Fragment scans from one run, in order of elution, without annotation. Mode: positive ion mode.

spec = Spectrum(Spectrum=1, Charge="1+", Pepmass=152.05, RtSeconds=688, data=[(152.048, 999), (129.933, 13), (112.892, 11), (89.061, 23), (59.074, 157), (58.066, 122)])

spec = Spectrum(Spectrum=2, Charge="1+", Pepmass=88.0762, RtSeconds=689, data=[(88.077, 999), (72.082, 174), (72.045, 71), (70.066, 251)])

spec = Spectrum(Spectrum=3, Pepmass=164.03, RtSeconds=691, data=[(164.030, 216), (160.046, 154), (142.035, 999), (137.030, 85), (124.025, 81), (120.004, 327), (119.020, 264), (105.034, 36), (101.009, 35), (62.983, 146)])

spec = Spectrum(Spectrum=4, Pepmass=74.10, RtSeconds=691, data=[(74.097, 999), (57.035, 45), (56.051, 143)])

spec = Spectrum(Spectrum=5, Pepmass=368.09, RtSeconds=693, data=[(310.037, 107), (309.043, 11), (60.057, 999), (59.061, 177)])

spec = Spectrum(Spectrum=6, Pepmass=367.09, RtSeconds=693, data=[(310.037, 118), (309.042, 75), (60.057, 999), (59.061, 817)])

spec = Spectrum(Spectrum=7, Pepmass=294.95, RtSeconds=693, data=[(294.953, 999), (240.082, 126), (203.092, 51), (184.019, 214), (157.050, 117), (123.943, 28)])

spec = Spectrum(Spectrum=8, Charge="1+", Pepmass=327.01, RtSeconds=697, data=[(327.009, 41), (251.001, 240), (174.993, 579), (98.985, 999)])

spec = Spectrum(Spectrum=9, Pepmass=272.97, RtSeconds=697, data=[(272.971, 999), (237.247, 103), (212.890, 84), (203.033, 199), (201.113, 106), (128.954, 98), (77.895, 95), (60.988, 85), (60.057, 100), (56.920, 78)])

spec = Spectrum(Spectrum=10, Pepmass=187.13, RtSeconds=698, data=[(187.127, 999), (178.824, 9), (163.018, 17), (142.069, 36), (130.939, 13), (105.996, 11), (104.993, 850), (89.026, 14), (88.022, 711), (83.087, 71)])

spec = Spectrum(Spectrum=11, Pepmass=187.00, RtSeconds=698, data=[(181.029, 40), (163.019, 48), (142.069, 33), (130.940, 11), (105.996, 10), (105.049, 21), (104.993, 999), (89.025, 12), (88.022, 785), (83.086, 99)])

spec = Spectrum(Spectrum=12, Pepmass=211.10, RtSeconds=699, data=[(154.045, 18), (153.052, 22), (152.048, 999), (149.060, 24), (128.954, 10), (108.058, 226), (90.092, 20), (83.086, 10), (60.057, 280)])

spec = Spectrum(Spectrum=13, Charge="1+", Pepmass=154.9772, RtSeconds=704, data=[(154.978, 103), (149.972, 999), (131.962, 593), (109.102, 26), (95.061, 209), (86.105, 13), (69.962, 31), (67.055, 16), (60.057, 123), (58.066, 16)])

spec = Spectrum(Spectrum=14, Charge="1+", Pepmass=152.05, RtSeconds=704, data=[(152.048, 999), (142.027, 11), (124.953, 12), (89.089, 11), (89.060, 51), (62.927, 11), (59.074, 176), (59.050, 18), (58.066, 116)])

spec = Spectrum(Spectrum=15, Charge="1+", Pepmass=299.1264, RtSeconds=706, data=[(263.115, 14), (252.946, 13), (243.065, 184), (188.004, 21), (187.002, 999), (153.014, 88), (130.939, 401), (128.954, 16), (60.057, 44), (57.071, 27)])

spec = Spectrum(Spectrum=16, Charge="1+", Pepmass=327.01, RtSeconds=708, data=[(327.009, 16), (251.001, 247), (174.993, 558), (116.995, 12), (98.985, 999)])

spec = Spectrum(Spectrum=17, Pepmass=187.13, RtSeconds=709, data=[(187.127, 999), (163.018, 11), (142.069, 42), (130.939, 12), (105.996, 32), (105.049, 16), (104.993, 903), (89.026, 12), (88.022, 714), (83.086, 111)])

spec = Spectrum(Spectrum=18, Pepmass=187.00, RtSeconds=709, data=[(181.030, 18), (163.018, 40), (142.069, 60), (130.939, 12), (109.101, 11), (105.049, 18), (104.993, 999), (88.022, 855), (83.086, 108)])

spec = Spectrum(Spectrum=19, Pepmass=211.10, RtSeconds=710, data=[(211.096, 17), (163.857, 10), (153.051, 22), (152.048, 999), (149.061, 40), (108.058, 266), (105.034, 10), (90.092, 17), (60.057, 273)])

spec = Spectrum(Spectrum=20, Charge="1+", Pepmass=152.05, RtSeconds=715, data=[(152.048, 999), (116.086, 13), (89.060, 54), (59.074, 117), (58.066, 131), (53.082, 11)])

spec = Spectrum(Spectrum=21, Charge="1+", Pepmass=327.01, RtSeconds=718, data=[(327.008, 29), (251.001, 205), (174.993, 516), (98.985, 999)])

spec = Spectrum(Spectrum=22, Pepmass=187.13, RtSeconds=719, data=[(187.127, 943), (163.019, 14), (142.069, 43), (130.939, 17), (105.996, 17), (105.049, 36), (104.993, 999), (88.022, 673), (83.086, 105)])

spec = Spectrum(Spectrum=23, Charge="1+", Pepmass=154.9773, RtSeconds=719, data=[(154.978, 106), (149.973, 999), (131.962, 681), (113.951, 17), (109.102, 38), (95.061, 278), (69.962, 73), (60.057, 35), (59.074, 27), (58.066, 25)])

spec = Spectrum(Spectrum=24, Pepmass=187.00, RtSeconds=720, data=[(181.030, 32), (163.019, 33), (142.069, 33), (105.997, 11), (105.049, 37), (104.993, 999), (88.022, 730), (83.087, 81)])

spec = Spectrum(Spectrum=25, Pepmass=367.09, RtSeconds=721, data=[(310.067, 14), (310.028, 103), (309.033, 58), (60.057, 999), (59.062, 752)])

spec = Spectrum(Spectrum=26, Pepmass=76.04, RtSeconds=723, data=[(76.040, 999), (70.198, 45), (70.168, 46), (67.071, 44), (58.066, 226), (54.011, 38), (52.121, 36), (51.607, 38)])

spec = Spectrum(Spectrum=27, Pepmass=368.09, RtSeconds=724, data=[(310.037, 104), (309.041, 14), (60.057, 999), (59.062, 205)])

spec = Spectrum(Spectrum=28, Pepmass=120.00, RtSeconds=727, data=[(120.004, 148), (112.863, 32), (102.092, 41), (102.056, 294), (76.889, 24), (74.061, 999), (65.040, 29), (60.057, 51), (56.051, 432)])

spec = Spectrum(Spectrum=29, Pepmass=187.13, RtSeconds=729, data=[(187.127, 999), (181.030, 17), (163.019, 14), (142.069, 38), (105.997, 17), (105.049, 38), (104.993, 742), (88.022, 733), (83.087, 89), (59.991, 9)])

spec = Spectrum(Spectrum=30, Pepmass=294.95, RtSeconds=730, data=[(294.953, 999), (240.083, 110), (203.093, 35), (184.020, 216), (176.936, 20), (157.050, 31), (120.004, 123), (63.016, 20)])

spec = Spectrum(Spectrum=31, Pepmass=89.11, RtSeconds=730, data=[(73.085, 23), (72.082, 999), (72.045, 238), (71.070, 21), (70.066, 211)])

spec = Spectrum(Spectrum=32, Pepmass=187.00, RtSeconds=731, data=[(181.030, 41), (163.019, 40), (142.069, 22), (130.939, 17), (105.049, 20), (104.993, 999), (88.022, 797), (83.086, 99), (59.991, 11)])

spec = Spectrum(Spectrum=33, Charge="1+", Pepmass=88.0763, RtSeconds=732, data=[(88.077, 999), (72.082, 226), (72.045, 65), (70.066, 253)])

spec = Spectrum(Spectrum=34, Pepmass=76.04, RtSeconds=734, data=[(76.040, 999), (70.333, 51), (67.331, 59), (59.954, 48), (58.066, 316), (53.017, 51), (52.884, 50)])

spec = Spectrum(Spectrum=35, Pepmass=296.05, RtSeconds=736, data=[(269.035, 66), (250.990, 64), (240.083, 522), (232.965, 45), (184.020, 999), (161.970, 34), (120.004, 48), (114.962, 40), (101.060, 35), (88.077, 232)])

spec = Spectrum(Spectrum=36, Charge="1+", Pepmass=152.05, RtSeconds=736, data=[(152.048, 999), (146.922, 9), (129.934, 10), (99.868, 8), (94.109, 11), (89.061, 48), (69.960, 8), (60.077, 9), (59.074, 165), (58.066, 105)])

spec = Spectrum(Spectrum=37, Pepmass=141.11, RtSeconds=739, data=[(141.114, 999), (134.997, 141), (119.020, 48), (116.987, 177), (112.088, 465), (98.976, 151), (98.072, 132), (85.077, 241), (71.061, 46), (58.066, 55)])

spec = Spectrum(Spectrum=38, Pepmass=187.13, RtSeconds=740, data=[(187.127, 999), (163.019, 29), (142.069, 31), (105.049, 31), (104.993, 984), (88.022, 731), (83.087, 90)])

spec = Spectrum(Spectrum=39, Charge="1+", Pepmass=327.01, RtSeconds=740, data=[(327.008, 15), (251.002, 201), (174.993, 542), (98.985, 999)])

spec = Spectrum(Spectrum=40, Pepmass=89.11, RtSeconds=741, data=[(73.085, 24), (72.082, 999), (72.045, 241), (71.069, 21), (70.066, 198), (55.055, 10)])

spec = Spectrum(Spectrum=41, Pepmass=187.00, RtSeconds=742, data=[(181.029, 44), (163.019, 52), (142.069, 47), (130.940, 14), (105.049, 37), (104.993, 999), (88.022, 757), (83.087, 113)])

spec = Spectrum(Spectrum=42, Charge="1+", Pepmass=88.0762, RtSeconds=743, data=[(88.077, 999), (72.082, 245), (72.045, 87), (70.066, 261)])

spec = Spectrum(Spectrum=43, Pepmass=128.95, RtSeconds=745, data=[(112.077, 24), (111.081, 17), (88.077, 24), (87.067, 999), (86.097, 22), (83.087, 42), (70.041, 107), (69.071, 46), (62.983, 144), (55.055, 31)])

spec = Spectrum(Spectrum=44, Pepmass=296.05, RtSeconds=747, data=[(269.036, 143), (250.988, 200), (240.082, 531), (218.974, 36), (198.250, 35), (185.023, 34), (184.020, 999), (168.043, 33), (128.954, 51), (88.077, 202)])

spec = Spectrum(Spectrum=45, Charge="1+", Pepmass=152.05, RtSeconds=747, data=[(152.048, 999), (111.067, 11), (94.893, 8), (89.061, 49), (69.897, 9), (66.072, 7), (59.074, 173), (59.050, 36), (58.066, 104)])

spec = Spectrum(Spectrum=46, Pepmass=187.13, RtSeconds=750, data=[(187.127, 938), (163.019, 17), (142.069, 37), (105.049, 36), (104.993, 999), (88.022, 697), (83.087, 78)])

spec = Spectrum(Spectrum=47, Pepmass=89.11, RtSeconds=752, data=[(73.085, 31), (72.082, 999), (72.045, 221), (71.069, 19), (70.066, 170), (55.055, 19)])

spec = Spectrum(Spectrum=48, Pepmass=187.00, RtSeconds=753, data=[(181.029, 32), (163.019, 46), (142.069, 51), (105.049, 35), (104.993, 999), (88.022, 760), (83.086, 110)])

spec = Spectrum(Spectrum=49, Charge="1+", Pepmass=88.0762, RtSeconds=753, data=[(88.077, 999), (72.082, 223), (72.045, 66), (70.066, 249)])

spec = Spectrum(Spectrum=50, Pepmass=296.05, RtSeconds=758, data=[(269.036, 63), (250.990, 263), (240.083, 444), (206.095, 40), (184.020, 999), (166.927, 32), (88.077, 172), (59.050, 33)])

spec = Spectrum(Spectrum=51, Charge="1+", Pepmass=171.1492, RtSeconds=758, data=[(171.150, 999), (159.996, 30), (126.092, 8), (125.108, 20), (114.962, 8), (90.075, 8), (89.072, 435), (83.087, 42), (72.045, 220), (55.055, 12)])

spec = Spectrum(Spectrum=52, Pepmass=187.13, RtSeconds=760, data=[(187.127, 999), (181.029, 33), (176.041, 36), (142.069, 29), (130.939, 11), (105.049, 17), (104.993, 710), (88.022, 717), (83.087, 80), (59.991, 12)])

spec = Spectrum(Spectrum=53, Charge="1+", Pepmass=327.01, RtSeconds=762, data=[(327.008, 27), (251.001, 214), (174.993, 544), (98.985, 999)])

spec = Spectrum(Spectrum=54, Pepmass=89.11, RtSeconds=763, data=[(73.085, 29), (72.082, 999), (72.045, 184), (71.070, 19), (70.066, 167), (55.055, 20)])

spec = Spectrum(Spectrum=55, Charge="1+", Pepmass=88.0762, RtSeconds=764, data=[(88.077, 999), (72.082, 239), (72.045, 68), (70.066, 245), (70.030, 11)])

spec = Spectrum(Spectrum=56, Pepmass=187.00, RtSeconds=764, data=[(181.029, 47), (176.041, 21), (163.019, 37), (158.030, 12), (142.069, 52), (130.938, 12), (105.049, 14), (104.993, 999), (88.022, 840), (83.087, 117)])

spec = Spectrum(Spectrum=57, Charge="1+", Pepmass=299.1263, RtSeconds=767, data=[(283.175, 16), (243.064, 190), (234.961, 25), (187.002, 999), (153.014, 106), (130.939, 365), (129.055, 13), (59.061, 15), (57.071, 54)])

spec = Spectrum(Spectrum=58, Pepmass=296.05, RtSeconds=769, data=[(269.036, 166), (250.989, 258), (240.082, 527), (196.784, 30), (185.024, 38), (184.020, 999), (148.145, 30), (128.954, 57), (88.077, 162), (57.992, 27)])

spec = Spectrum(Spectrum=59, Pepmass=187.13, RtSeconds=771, data=[(187.127, 999), (181.029, 10), (163.018, 18), (142.069, 47), (130.939, 12), (105.996, 19), (105.049, 32), (104.993, 959), (88.022, 748), (83.086, 91)])

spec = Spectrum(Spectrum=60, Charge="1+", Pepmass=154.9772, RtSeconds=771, data=[(154.978, 72), (149.973, 999), (131.962, 590), (122.039, 17), (109.102, 30), (95.086, 20), (95.061, 279), (69.962, 38), (59.074, 22), (58.066, 30)])

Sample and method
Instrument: Q Exactive
Preparation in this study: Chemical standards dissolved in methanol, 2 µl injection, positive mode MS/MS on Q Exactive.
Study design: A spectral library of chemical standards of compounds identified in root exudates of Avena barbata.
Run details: extract: methanol; material: chemical standards of root exudate compounds; run type: standard; method: positive mode MS/MS, Q Exactive, 2 µl injection
Title: Library of exudate compounds
Keywords: Exudates, compounds, LCMS
